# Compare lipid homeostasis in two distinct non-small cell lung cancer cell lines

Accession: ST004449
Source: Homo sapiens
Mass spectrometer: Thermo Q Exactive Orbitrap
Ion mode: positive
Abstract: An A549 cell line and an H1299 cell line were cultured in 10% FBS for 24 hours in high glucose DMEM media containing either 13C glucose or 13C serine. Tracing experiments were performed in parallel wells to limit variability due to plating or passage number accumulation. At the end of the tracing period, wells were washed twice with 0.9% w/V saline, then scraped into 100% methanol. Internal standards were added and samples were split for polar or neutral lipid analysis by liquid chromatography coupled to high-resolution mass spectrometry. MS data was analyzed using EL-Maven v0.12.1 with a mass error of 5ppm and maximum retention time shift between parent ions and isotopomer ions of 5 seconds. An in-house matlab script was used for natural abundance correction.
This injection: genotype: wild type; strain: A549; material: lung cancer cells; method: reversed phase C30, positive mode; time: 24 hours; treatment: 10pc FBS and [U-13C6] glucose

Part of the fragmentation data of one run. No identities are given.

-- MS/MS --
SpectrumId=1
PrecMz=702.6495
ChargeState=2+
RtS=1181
Product m/z	I(rel)
105.0698	425
106.0732	68
117.0698	207
122.0965	51
131.0855	246
132.0892	62
145.1009	65
173.1323	49
355.3000	120
356.3019	128
358.3101	286
368.3026	54
375.3364	94
384.3256	873
385.3289	999
401.3525	390
402.3557	402
666.6017	112

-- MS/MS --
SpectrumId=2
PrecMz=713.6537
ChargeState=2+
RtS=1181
Product m/z	I(rel)
81.0702	41
105.0698	668
117.0701	105
122.0965	62
131.0856	123
145.1012	80
322.3090	41
355.2989	104
384.3257	557
385.3284	100
386.3415	254
387.3442	150
401.3520	139
412.3563	41
414.3727	999
414.4271	57
431.3983	154

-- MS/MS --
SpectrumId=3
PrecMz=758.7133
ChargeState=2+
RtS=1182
Product m/z	I(rel)
58.0653	45
74.0964	745
105.0698	395
117.0698	83
122.0965	73
131.0856	90
145.1007	54
184.0735	289
355.2983	90
384.3258	683
386.3430	147
401.3525	372
403.3668	47
412.3569	61
414.3724	999
429.3838	49
431.3993	230
695.6401	52

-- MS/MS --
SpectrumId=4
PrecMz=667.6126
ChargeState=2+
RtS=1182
Product m/z	I(rel)
100.1120	622
101.1153	182
105.0698	828
117.0698	141
117.1385	101
131.0852	192
145.1014	83
355.2985	82
367.3734	155
368.3789	83
381.3829	160
382.3865	370
383.3916	425
384.3261	447
384.4020	424
385.4054	225
386.3412	999
649.6512	481

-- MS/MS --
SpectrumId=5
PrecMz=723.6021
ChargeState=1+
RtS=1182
Product m/z	I(rel)
57.5986	25
76.7103	28
94.1353	24
109.5306	26
133.1229	26
151.7763	29
184.0736	40
723.5993	999

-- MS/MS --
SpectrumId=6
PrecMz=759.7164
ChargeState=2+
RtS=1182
Product m/z	I(rel)
57.0701	138
59.0605	791
74.0964	999
105.0699	642
106.0731	184
117.0698	185
131.0851	226
184.0731	760
384.3261	589
385.3289	541
386.3425	153
387.3428	151
401.3524	291
402.3543	173
414.3734	584
415.3756	944
431.4014	145
432.3991	187

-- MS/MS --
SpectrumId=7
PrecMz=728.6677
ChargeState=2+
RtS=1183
Product m/z	I(rel)
95.0855	44
105.0697	358
117.0697	120
122.0963	67
131.0850	210
145.1012	73
187.1480	40
355.2990	121
367.3004	57
384.3257	999
386.3415	384
401.3524	480
403.3656	79
647.6318	61
665.5906	52

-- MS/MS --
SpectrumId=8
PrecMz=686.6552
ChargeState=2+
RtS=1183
Product m/z	I(rel)
105.0698	896
106.0732	150
117.0699	118
122.0963	119
131.0855	141
145.1010	68
355.2994	56
356.3025	74
358.3103	141
384.3259	298
385.3287	489
386.3411	999
387.3447	916
401.3517	114
402.3559	151
403.3680	147
404.3713	150

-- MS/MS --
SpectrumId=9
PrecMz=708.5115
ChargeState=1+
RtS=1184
Product m/z	I(rel)
57.0699	45
100.1119	42
316.2827	45
381.3852	46
383.1408	83
439.2037	336
458.0769	44
495.2653	999
551.3281	539
607.3883	245
663.4515	63

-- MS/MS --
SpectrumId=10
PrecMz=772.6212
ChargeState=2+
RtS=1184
Product m/z	I(rel)
86.0965	67
184.0732	999

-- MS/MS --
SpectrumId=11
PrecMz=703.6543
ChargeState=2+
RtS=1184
Product m/z	I(rel)
105.0698	486
106.0731	152
117.0699	169
131.0855	247
132.0888	106
145.1012	82
355.2982	100
356.3016	166
358.3100	280
359.3128	330
384.3259	495
385.3287	999
386.3323	618
401.3526	193
402.3558	455
403.3587	282
640.5814	74
667.6027	133

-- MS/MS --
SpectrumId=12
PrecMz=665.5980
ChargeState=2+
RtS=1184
Product m/z	I(rel)
83.0856	60
100.1119	986
117.1384	223
364.3568	247
366.3725	262
381.3834	999
383.3991	991
647.6444	686

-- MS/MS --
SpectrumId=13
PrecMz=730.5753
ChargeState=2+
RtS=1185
Product m/z	I(rel)
81.0697	43
95.0853	42
105.0697	375
117.0697	64
122.0963	60
131.0852	89
339.2894	160
355.2985	91
384.3254	585
386.3412	999
392.2911	42
401.3518	291
403.3678	255
667.6125	91

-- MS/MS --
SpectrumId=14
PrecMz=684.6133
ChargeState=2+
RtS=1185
Product m/z	I(rel)
100.1121	426
101.1155	198
105.0698	599
117.0701	303
131.0861	319
145.1009	189
355.2989	179
356.3020	159
381.3827	203
382.3868	376
383.3887	478
384.3265	943
384.3854	320
385.3297	999
386.3403	295
401.3526	208
402.3544	236
648.6389	641

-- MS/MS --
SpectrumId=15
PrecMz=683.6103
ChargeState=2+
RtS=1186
Product m/z	I(rel)
100.1119	681
101.1151	181
105.0699	315
117.0699	126
117.1383	120
131.0854	173
145.1010	61
355.2995	143
364.3560	98
365.3601	234
366.3637	143
367.2976	74
381.3834	449
382.3865	888
383.3898	712
384.3254	917
401.3521	348
647.6348	999

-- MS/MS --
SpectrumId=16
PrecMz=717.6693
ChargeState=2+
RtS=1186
Product m/z	I(rel)
105.0699	999
106.0730	101
117.0700	159
122.0964	160
131.0856	258
355.2998	163
372.3245	217
382.3105	118
384.3256	819
385.3280	351
386.3412	352
387.3441	596
399.3361	220
400.3198	118
401.3511	367
402.3567	171
404.3716	128
417.3467	246

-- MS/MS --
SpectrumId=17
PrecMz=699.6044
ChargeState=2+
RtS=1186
Product m/z	I(rel)
91.9918	136
105.0698	773
117.0695	160
122.0964	129
131.0853	224
350.0819	77
355.2999	172
358.3124	86
382.3103	285
384.3257	999
386.3429	88
399.3361	224
400.3586	181
401.3534	343
417.3446	111
524.4394	74
607.6340	98
663.5769	85

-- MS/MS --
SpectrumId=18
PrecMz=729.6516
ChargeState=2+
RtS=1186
Product m/z	I(rel)
105.0698	618
117.0697	259
122.0962	74
131.0852	342
145.1013	132
355.2981	126
356.3024	64
384.3257	999
385.3287	375
386.2953	79
386.3408	518
387.3438	169
401.3528	445
402.3546	185
403.3673	115
412.3571	652
429.3830	283
693.6271	126

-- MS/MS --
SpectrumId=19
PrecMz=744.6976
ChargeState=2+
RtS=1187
Product m/z	I(rel)
59.0606	69
60.0558	52
60.0809	174
105.0698	516
117.0698	90
122.0964	75
131.0854	109
145.1009	56
184.0729	137
355.2989	102
382.3096	73
384.3256	791
386.3415	999
399.3370	74
400.3557	90
401.3519	365
403.3687	257
667.6125	121

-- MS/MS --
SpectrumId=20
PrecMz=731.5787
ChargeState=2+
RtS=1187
Product m/z	I(rel)
105.0698	593
106.0734	101
117.0700	92
122.0965	90
131.0855	143
339.2880	56
340.2925	53
355.2980	76
356.3046	60
384.3258	494
385.3289	542
386.3412	756
387.3445	999
401.3520	212
402.3555	271
403.3683	226
404.3712	202
668.6124	118

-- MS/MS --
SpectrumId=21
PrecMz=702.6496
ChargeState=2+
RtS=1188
Product m/z	I(rel)
105.0698	447
106.0731	57
117.0698	216
118.0732	49
122.0961	69
131.0854	239
132.0887	79
145.1010	97
355.2985	172
356.3014	132
358.3096	254
368.3021	54
375.3366	78
384.3257	854
385.3287	999
401.3521	397
402.3552	459
666.5984	136

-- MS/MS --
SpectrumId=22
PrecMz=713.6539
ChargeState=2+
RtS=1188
Product m/z	I(rel)
105.0698	790
117.0697	174
122.0964	70
131.0854	132
145.1011	74
322.3110	43
355.2984	111
384.3255	458
385.3262	57
386.3412	275
387.3431	186
401.3512	153
412.3568	72
414.3726	999
431.3987	77

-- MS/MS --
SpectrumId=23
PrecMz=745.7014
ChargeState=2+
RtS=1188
Product m/z	I(rel)
60.0808	185
81.0696	95
105.0698	466
106.0733	152
117.0697	133
131.0854	181
184.0730	470
355.2971	116
384.3251	999
385.3284	444
386.3414	503
387.3446	561
401.3542	586
402.3561	274
403.3660	95
404.3717	166
665.5947	152
668.6119	95

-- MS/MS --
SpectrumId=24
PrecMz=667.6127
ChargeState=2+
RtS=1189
Product m/z	I(rel)
100.1120	458
101.1153	144
105.0698	718
117.0699	97
117.1385	80
131.0854	137
355.2988	88
365.3596	72
366.3672	70
367.3751	81
381.3828	155
382.3871	354
383.3929	320
384.3256	411
384.4015	310
385.4059	235
386.3409	999
649.6513	517

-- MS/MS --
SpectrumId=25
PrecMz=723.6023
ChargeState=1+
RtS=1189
Product m/z	I(rel)
57.9257	20
59.0493	42
60.0808	19
72.8865	24
83.0465	24
107.1395	27
110.8906	28
217.1340	25
286.9153	25
293.1979	33
303.0238	27
356.7531	28
495.2682	39
723.5991	999

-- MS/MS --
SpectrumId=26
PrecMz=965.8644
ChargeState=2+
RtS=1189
Product m/z	I(rel)
100.1120	139
105.0697	199
117.0699	108
131.0856	150
143.0863	49
145.1012	70
355.2987	84
381.3829	275
382.3875	236
383.3902	75
384.3256	999
401.3538	383
538.7839	53
645.6265	53
646.6365	178
647.6368	305
665.5920	104
1001.6126	49

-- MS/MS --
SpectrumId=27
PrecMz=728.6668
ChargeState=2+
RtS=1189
Product m/z	I(rel)
60.0809	106
105.0698	581
117.0696	119
122.0965	60
131.0854	171
145.1010	47
173.1325	49
271.5487	45
355.2992	128
367.2995	70
382.3844	58
384.3255	999
386.3409	886
401.3523	433
403.3663	136
647.6309	68
665.5959	63
678.9095	42

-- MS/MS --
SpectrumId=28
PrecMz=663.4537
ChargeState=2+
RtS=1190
Product m/z	I(rel)
57.0700	54
100.1120	346
100.5621	42
117.1383	68
144.0168	42
215.5354	44
248.8297	44
248.8594	42
364.3553	145
381.3839	665
381.9645	45
383.1412	192
439.2027	468
495.2654	999
551.3297	413
607.3896	89
645.6288	182

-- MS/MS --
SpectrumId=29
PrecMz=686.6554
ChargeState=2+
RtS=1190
Product m/z	I(rel)
105.0698	760
106.0732	120
117.0698	93
122.0963	92
131.0854	99
145.1006	44
356.3010	46
358.3098	111
384.3255	228
385.3289	363
386.3411	999
387.3445	708
401.3514	72
402.3548	119
403.3680	135
404.3702	100

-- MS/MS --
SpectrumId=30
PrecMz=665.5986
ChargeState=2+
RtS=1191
Product m/z	I(rel)
83.0854	58
100.1119	999
117.1384	221
364.3565	244
366.3721	246
381.3833	948
383.3989	975
647.6439	669

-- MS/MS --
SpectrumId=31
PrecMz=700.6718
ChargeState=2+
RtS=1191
Product m/z	I(rel)
105.0698	581
117.0692	41
122.0962	106
131.0861	48
145.1006	42
355.3003	46
372.3288	52
384.3249	128
385.3294	144
386.3412	999
399.3387	46
401.3565	75
403.3663	240

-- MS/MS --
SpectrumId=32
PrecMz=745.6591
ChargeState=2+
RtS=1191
Product m/z	I(rel)
60.0808	144
105.0698	578
106.0730	135
117.0698	140
122.0966	104
131.0856	158
145.1005	95
184.0732	142
355.2985	141
384.3253	999
385.3292	575
386.3416	525
387.3450	662
401.3535	620
402.3564	297
403.3671	144
404.3702	189
665.5952	107

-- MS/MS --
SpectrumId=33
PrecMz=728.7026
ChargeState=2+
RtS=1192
Product m/z	I(rel)
60.0810	126
105.0698	471
117.0699	74
122.0966	62
131.0855	68
145.1007	52
355.2984	80
384.3259	671
386.3412	999
401.3518	283
403.3683	170
665.5915	40

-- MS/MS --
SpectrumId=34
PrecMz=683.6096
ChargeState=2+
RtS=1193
Product m/z	I(rel)
100.1120	676
101.1154	179
105.0698	312
117.0699	149
117.1384	95
131.0856	155
145.1009	81
355.2990	125
364.3580	109
365.3602	233
366.3649	171
381.3834	489
382.3867	913
383.3897	653
384.3256	873
386.3422	60
401.3522	226
647.6347	999

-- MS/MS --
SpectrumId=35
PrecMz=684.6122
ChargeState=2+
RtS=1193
Product m/z	I(rel)
100.1118	314
101.1155	185
105.0698	621
106.0733	118
117.0697	235
131.0855	294
145.1013	122
356.3049	164
381.3837	193
382.3858	503
383.3899	437
384.3255	772
384.3922	173
385.3286	999
386.3416	297
401.3519	252
402.3573	292
648.6379	477

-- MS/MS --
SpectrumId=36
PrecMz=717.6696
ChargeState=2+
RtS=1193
Product m/z	I(rel)
105.0698	999
106.0732	169
117.0697	170
122.0963	165
131.0852	264
355.2982	125
372.3254	196
382.3094	198
384.3250	952
385.3272	306
386.3390	365
387.3447	838
388.3475	346
389.3519	170
399.3360	181
401.3527	368
404.3703	160
417.3469	218

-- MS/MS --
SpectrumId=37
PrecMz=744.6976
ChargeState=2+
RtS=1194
Product m/z	I(rel)
59.0604	62
60.0810	166
74.0964	95
105.0698	521
117.0698	95
122.0962	78
131.0857	154
184.0737	93
355.2987	97
382.3087	80
384.3256	836
386.3413	999
399.3366	69
400.3577	91
401.3519	394
403.3673	311
663.5811	56
667.6115	87

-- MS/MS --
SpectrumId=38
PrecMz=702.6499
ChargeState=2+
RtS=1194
Product m/z	I(rel)
105.0697	473
106.0732	92
117.0697	229
118.0728	49
122.0960	64
131.0853	280
132.0888	68
145.1010	103
355.2980	111
356.3021	148
358.3098	242
367.2974	52
375.3354	72
384.3256	767
385.3287	999
401.3522	384
402.3555	413
666.6020	114

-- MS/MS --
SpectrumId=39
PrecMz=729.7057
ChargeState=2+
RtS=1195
Product m/z	I(rel)
60.0809	121
105.0698	594
106.0733	48
117.0696	59
122.0964	86
131.0856	86
384.3254	256
385.3282	98
386.3412	999
387.3445	431
401.3533	148
402.3538	45
403.3672	156
404.3706	80
412.3559	175
429.3828	59

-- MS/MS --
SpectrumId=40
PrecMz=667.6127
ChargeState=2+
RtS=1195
Product m/z	I(rel)
100.1119	622
101.1153	145
105.0697	934
117.0696	112
122.0962	88
131.0852	180
355.2987	115
365.3620	109
366.3684	93
367.3732	128
381.3842	202
382.3870	460
383.3927	432
384.3253	486
384.4015	388
385.4055	309
386.3412	999
649.6507	591

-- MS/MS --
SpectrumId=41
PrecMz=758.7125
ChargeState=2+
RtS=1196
Product m/z	I(rel)
72.0807	53
74.0963	537
105.0697	473
117.0696	93
122.0962	64
131.0857	125
184.0734	343
355.2985	89
384.3249	545
386.3401	136
387.3437	60
401.3514	268
412.3564	61
414.3192	72
414.3724	999
431.3990	197
582.5660	44
695.6404	99

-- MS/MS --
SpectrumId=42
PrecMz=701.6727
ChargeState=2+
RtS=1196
Product m/z	I(rel)
105.0698	252
117.0697	131
131.0854	162
145.1010	70
355.2993	139
367.2987	63
384.3254	999
386.3409	42
387.3455	50
401.3520	475
665.5977	82

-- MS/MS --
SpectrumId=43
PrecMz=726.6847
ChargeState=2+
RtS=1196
Product m/z	I(rel)
58.0653	999
91.9914	52
100.1118	228
105.0698	193
364.3580	132
381.3826	600
386.3415	576
403.3665	118
645.6288	310

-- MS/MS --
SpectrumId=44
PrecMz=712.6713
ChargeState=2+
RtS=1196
Product m/z	I(rel)
105.0698	427
384.3242	43
386.3409	999
403.3678	158

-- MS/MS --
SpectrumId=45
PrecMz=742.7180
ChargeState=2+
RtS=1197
Product m/z	I(rel)
58.0652	69
74.0963	999
105.0695	73
384.3256	50
386.3402	160

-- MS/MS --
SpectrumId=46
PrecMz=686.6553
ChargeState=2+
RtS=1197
Product m/z	I(rel)
105.0698	536
122.0963	67
384.3258	68
385.3288	93
386.3411	999
387.3446	200
403.3682	145

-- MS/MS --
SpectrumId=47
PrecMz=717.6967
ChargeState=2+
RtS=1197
Product m/z	I(rel)
105.0698	999
106.0730	299
117.0696	97
122.0961	167
131.0854	124
372.3245	114
382.3105	96
384.3251	534
385.3288	174
386.3407	428
387.3443	934
388.3471	719
389.3517	329
399.3359	85
401.3510	201
404.3736	124
405.3735	95
417.3488	135

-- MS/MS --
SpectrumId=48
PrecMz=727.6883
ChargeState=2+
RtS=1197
Product m/z	I(rel)
58.0653	999
59.0605	466
72.2260	47
97.7023	48
100.1119	185
105.0698	275
124.2832	51
134.7204	48
194.8945	48
215.1909	64
364.3545	82
365.3606	78
381.3839	242
382.3867	325
384.3235	77
386.3422	399
387.3441	353
646.6334	246

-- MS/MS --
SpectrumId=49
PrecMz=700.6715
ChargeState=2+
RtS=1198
Product m/z	I(rel)
105.0697	420
122.0962	53
386.3409	999
403.3680	140

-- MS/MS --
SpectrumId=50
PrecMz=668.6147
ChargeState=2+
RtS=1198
Product m/z	I(rel)
100.1120	298
101.1152	187
105.0698	999
106.0727	247
117.0699	144
122.0967	121
131.0851	158
148.0276	107
279.1639	112
286.2257	103
381.3823	103
384.3235	254
384.4013	169
385.3277	334
386.3419	804
387.3443	829
431.7896	119
650.6494	137

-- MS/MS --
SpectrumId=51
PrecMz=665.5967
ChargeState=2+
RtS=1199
Product m/z	I(rel)
83.0852	49
100.1120	976
117.1386	209
364.3570	246
366.3729	273
381.3835	976
383.3992	999
647.6444	704

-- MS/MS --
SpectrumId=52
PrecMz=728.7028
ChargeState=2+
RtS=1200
Product m/z	I(rel)
60.0809	150
105.0697	379
122.0960	54
131.0855	40
384.3252	222
386.3410	999
401.3513	103
403.3680	138

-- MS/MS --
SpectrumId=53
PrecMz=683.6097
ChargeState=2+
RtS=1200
Product m/z	I(rel)
83.0855	51
100.1119	752
101.1153	227
105.0697	343
117.0697	164
117.1385	126
131.0852	201
145.1009	75
355.2993	134
364.3564	109
365.3606	226
366.3636	159
381.3837	500
382.3867	994
383.3898	674
384.3254	957
401.3520	329
647.6348	999

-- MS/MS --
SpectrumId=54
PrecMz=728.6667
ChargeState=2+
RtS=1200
Product m/z	I(rel)
60.0809	152
105.0698	395
122.0961	46
131.0855	55
355.2974	43
384.3260	252
386.3412	999
401.3524	109
403.3679	177

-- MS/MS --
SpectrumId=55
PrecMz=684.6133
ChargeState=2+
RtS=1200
Product m/z	I(rel)
100.1120	257
101.1153	185
105.0698	590
117.0698	257
131.0856	247
132.0887	113
355.2973	102
356.3030	144
381.3850	118
382.3856	500
383.3904	506
384.3256	958
384.3917	240
385.3294	999
386.3422	334
401.3528	273
402.3544	374
648.6400	605

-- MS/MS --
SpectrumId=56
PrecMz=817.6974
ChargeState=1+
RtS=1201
Product m/z	I(rel)
86.0963	85
184.0733	999
185.0769	42

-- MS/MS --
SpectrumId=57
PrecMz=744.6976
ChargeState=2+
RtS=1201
Product m/z	I(rel)
59.0606	86
60.0810	171
74.0964	151
105.0698	521
117.0698	76
122.0962	80
131.0855	123
145.1014	71
184.0732	139
355.2992	121
382.3112	60
384.3257	832
386.3413	999
399.3362	50
400.3554	72
401.3518	364
403.3674	204
667.6091	103

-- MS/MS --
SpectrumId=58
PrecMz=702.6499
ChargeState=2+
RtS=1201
Product m/z	I(rel)
105.0698	365
106.0728	77
117.0698	192
131.0855	232
132.0891	67
145.1010	108
159.1164	44
173.1321	44
355.2982	112
356.3024	134
358.3099	263
368.3030	59
375.3342	81
384.3254	856
385.3289	999
401.3527	337
402.3557	448
666.5984	121

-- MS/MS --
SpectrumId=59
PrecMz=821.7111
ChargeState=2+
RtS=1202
Product m/z	I(rel)
86.0962	89
124.9998	42
184.0732	999
185.0770	54

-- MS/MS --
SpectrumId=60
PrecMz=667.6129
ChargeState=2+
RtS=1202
Product m/z	I(rel)
100.1120	580
101.1151	195
105.0698	999
117.0696	114
117.1386	115
131.0854	175
145.1009	119
365.3609	114
366.3669	95
367.3727	81
381.3845	185
382.3868	449
383.3932	372
384.3250	419
384.4014	425
385.4056	350
386.3412	977
649.6517	504

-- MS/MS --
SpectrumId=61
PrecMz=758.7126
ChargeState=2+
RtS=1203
Product m/z	I(rel)
53.7586	41
74.0963	812
95.0860	44
105.0697	504
117.0699	94
122.0964	108
131.0858	122
145.1019	53
184.0732	203
355.2990	85
384.3254	752
386.3429	238
401.3513	334
412.3592	52
414.3726	999
431.3983	171
695.6497	58

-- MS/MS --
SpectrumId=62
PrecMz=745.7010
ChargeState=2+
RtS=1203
Product m/z	I(rel)
60.0809	132
105.0699	591
117.0698	144
122.0967	132
131.0853	186
145.1009	109
184.0736	96
355.2991	142
384.3257	999
385.3283	499
386.3419	552
387.3436	630
401.3531	418
402.3539	286
403.3691	116
404.3687	159
665.5951	116
668.6080	98

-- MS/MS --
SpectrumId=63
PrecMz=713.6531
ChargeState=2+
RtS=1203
Product m/z	I(rel)
91.9984	56
105.0698	787
117.0697	106
122.0964	69
131.0856	122
145.1011	64
204.1373	43
355.2997	100
384.3243	448
385.3277	81
386.3403	396
387.3442	267
401.3529	164
412.3589	81
414.3723	999
431.3992	143

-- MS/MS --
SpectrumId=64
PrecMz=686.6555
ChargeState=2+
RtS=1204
Product m/z	I(rel)
105.0698	661
106.0731	75
117.0699	60
122.0963	82
131.0855	83
356.3018	44
384.3257	182
385.3289	283
386.3413	999
387.3447	517
401.3515	70
402.3562	94
403.3668	123
404.3712	70

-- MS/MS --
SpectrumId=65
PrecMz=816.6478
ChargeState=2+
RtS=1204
Product m/z	I(rel)
86.0964	75
184.0732	999
185.0770	73

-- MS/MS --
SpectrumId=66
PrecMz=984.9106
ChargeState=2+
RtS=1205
Product m/z	I(rel)
105.0698	187
117.0697	97
131.0854	146
145.1010	64
355.2984	139
384.3254	999
385.3289	286
401.3519	627
402.3551	162
665.5974	201
666.6005	109

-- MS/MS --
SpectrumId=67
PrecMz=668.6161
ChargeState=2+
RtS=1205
Product m/z	I(rel)
86.1230	120
93.7465	113
99.7575	113
100.1120	289
105.0697	999
106.0733	164
122.0966	126
124.3595	141
131.0856	216
272.2192	139
383.3907	198
384.3253	270
384.4003	234
385.3289	348
386.3415	425
387.3449	791
557.2865	136
650.6473	162

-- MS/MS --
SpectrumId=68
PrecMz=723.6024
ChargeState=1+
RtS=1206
Product m/z	I(rel)
59.0493	60
68.0992	30
121.0538	33
347.0534	32
354.9695	40
505.2921	33
723.5991	999

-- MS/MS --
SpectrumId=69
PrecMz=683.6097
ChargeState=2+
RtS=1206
Product m/z	I(rel)
100.1120	759
101.1152	228
105.0698	355
117.0698	197
117.1387	133
131.0854	228
145.1012	83
355.2998	142
364.3556	110
365.3601	230
366.3630	158
381.3835	474
382.3865	954
383.3897	686
384.3255	999
386.3409	67
401.3521	299
647.6349	913

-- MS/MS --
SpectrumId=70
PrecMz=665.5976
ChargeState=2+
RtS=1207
Product m/z	I(rel)
100.1120	967
117.1385	205
364.3566	256
366.3727	193
381.3834	999
383.3989	932
647.6442	658

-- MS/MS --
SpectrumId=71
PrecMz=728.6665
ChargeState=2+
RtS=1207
Product m/z	I(rel)
60.0809	96
105.0698	627
117.0697	85
122.0965	79
131.0853	166
145.1010	56
355.2982	87
384.3257	769
386.3410	999
401.3535	327
403.3679	163
647.6265	61
665.5925	80

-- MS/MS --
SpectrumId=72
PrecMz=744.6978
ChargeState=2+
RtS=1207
Product m/z	I(rel)
60.0809	142
105.0698	487
117.0697	101
122.0963	92
131.0854	122
145.1011	53
184.0732	68
355.2994	106
367.2991	53
382.3076	57
384.3256	783
386.3411	999
399.3369	55
400.3583	92
401.3515	428
403.3681	217
663.5762	63
667.6145	91

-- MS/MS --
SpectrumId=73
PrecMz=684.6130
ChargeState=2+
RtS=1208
Product m/z	I(rel)
100.1118	455
101.1154	136
105.0699	582
117.0697	309
122.0964	105
131.0857	364
355.3018	111
356.3026	123
381.3855	152
382.3857	478
383.3891	293
384.3255	999
384.3913	231
385.3283	919
386.3414	181
401.3530	363
402.3555	280
648.6370	689

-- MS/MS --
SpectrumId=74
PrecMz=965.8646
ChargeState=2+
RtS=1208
Product m/z	I(rel)
100.1120	119
105.0699	194
117.0696	134
131.0855	120
145.1011	63
355.2999	131
365.3599	44
367.2979	63
381.3838	206
382.3861	192
384.3253	999
401.3520	404
645.6214	68
646.6313	198
647.6329	112
665.5953	106
